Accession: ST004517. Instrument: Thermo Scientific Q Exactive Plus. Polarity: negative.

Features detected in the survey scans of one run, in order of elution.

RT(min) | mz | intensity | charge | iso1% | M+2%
0.85 | 234.0620 | 5.4e5 | - | - | -
0.85 | 192.0337 | 5.1e5 | - | - | -
0.85 | 245.0665 | 5.1e5 | - | - | -
0.85 | 325.0779 | 5.1e5 | - | - | -
0.85 | 215.0561 | 5.0e5 | - | - | -
0.85 | 277.0499 | 4.8e5 | - | - | -
0.85 | 262.0568 | 4.8e5 | - | - | -
0.85 | 273.1092 | 4.7e5 | - | - | -
0.85 | 322.1142 | 4.7e5 | - | - | -
0.85 | 275.0773 | 4.6e5 | - | - | -
0.85 | 227.0665 | 4.6e5 | - | - | -
0.85 | 211.0282 | 4.6e5 | - | - | -
0.85 | 204.0875 | 4.5e5 | - | - | -
0.85 | 276.0727 | 4.5e5 | - | - | -
0.85 | 295.0670 | 4.5e5 | - | - | -
0.85 | 206.0491 | 4.5e5 | - | - | -
0.85 | 181.0368 | 4.5e5 | - | - | -
0.85 | 232.0826 | 4.5e5 | - | - | -
0.85 | 601.1612 | 4.4e5 | - | - | -
0.85 | 272.0888 | 4.3e5 | - | - | -
0.85 | 419.1308 | 4.3e5 | - | - | -
0.85 | 209.0124 | 4.2e5 | - | - | -
0.85 | 273.0619 | 4.2e5 | - | - | -
0.85 | 185.0681 | 4.1e5 | - | - | -
0.85 | 244.0826 | 4.1e5 | - | - | -
0.85 | 265.0676 | 3.9e5 | - | - | -
0.85 | 300.1199 | 3.9e5 | - | - | -
0.85 | 187.0724 | 3.9e5 | - | - | -
0.85 | 379.1724 | 3.8e5 | - | - | -
0.85 | 156.9634 | 3.8e5 | - | - | -
0.85 | 364.1253 | 3.7e5 | - | - | -
0.85 | 375.1041 | 3.6e5 | - | - | -
0.85 | 289.1041 | 3.6e5 | - | - | -
0.85 | 215.1401 | 3.4e5 | - | - | -
0.85 | 94.0297 | 3.4e5 | - | - | -
0.85 | 265.0930 | 3.4e5 | - | - | -
0.85 | 391.1361 | 3.3e5 | - | - | -
0.85 | 231.0509 | 3.3e5 | - | - | -
0.85 | 193.0717 | 3.3e5 | - | - | -
0.85 | 127.0400 | 3.2e5 | - | - | -
